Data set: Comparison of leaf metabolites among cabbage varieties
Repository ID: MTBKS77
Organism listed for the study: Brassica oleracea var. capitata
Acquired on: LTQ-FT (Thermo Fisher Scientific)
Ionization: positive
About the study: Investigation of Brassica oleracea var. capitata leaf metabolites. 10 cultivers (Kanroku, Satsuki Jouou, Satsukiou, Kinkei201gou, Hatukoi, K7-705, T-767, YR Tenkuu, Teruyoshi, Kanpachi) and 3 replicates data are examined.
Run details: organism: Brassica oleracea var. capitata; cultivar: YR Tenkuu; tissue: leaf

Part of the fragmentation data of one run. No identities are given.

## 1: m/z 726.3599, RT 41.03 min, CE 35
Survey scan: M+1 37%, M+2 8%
ProductMz = 585.440,608.202,609.147,613.400,627.444,628.484,657.471,685.373,707.248,708.573
Intensity = 16,29,15,100,88,26,15,18,27,15

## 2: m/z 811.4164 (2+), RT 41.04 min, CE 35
ProductMz = 666.113,679.845,680.499,722.626,736.320,737.023,788.135,1065.539,1164.539,1165.604
Intensity = 22,47,49,24,92,100,29,12,27,18

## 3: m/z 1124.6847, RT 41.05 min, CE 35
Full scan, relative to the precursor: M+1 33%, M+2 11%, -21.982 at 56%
ProductMz = 994.583,995.605,1065.669,1066.649,1096.646,1105.721,1106.739
Intensity = 6,7,79,100,4,21,23

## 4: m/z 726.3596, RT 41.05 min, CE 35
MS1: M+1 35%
ProductMz = 553.440,608.460,609.368,613.316,627.369,628.388,685.696,702.630,706.862,707.471
Intensity = 16,100,97,99,52,56,22,20,15,43

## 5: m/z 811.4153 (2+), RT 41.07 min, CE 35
ProductMz = 666.178,679.826,680.508,722.722,736.714,737.498,788.293,793.570,1164.577,1165.605
Intensity = 11,19,45,13,100,20,14,10,13,14

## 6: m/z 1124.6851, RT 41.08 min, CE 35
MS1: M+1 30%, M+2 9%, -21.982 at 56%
ProductMz = 994.636,995.600,1065.637,1066.616,1105.652,1106.638
Intensity = 4,7,61,100,13,23

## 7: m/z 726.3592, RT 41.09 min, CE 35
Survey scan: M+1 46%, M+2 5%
ProductMz = 535.610,579.219,595.385,608.643,609.581,613.509,627.414,679.319,685.319,708.556
Intensity = 9,10,11,24,39,100,85,14,12,10

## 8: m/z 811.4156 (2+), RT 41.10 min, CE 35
ProductMz = 666.148,680.113,722.712,736.604,737.472,788.167,793.251,1065.522,1164.582,1165.638
Intensity = 10,48,14,100,18,21,9,8,17,11

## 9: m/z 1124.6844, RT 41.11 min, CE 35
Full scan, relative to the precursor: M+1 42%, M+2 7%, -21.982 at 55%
ProductMz = 994.579,995.699,1065.716,1066.656,1096.776,1105.861,1106.757
Intensity = 6,7,80,100,4,20,23

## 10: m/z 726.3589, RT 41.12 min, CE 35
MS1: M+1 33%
ProductMz = 472.684,570.269,585.545,608.272,609.273,613.560,627.480,628.424,686.029,707.248
Intensity = 8,11,15,15,35,36,100,21,9,13

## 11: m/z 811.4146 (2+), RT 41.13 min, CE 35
ProductMz = 666.122,680.122,681.003,722.658,736.616,737.521,788.221,793.677,1164.561,1165.553
Intensity = 13,44,10,16,100,20,21,11,15,10

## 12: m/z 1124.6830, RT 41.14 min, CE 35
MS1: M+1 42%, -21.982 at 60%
ProductMz = 994.572,995.596,1065.689,1066.649,1096.793,1105.709,1106.669
Intensity = 6,7,86,100,4,21,26
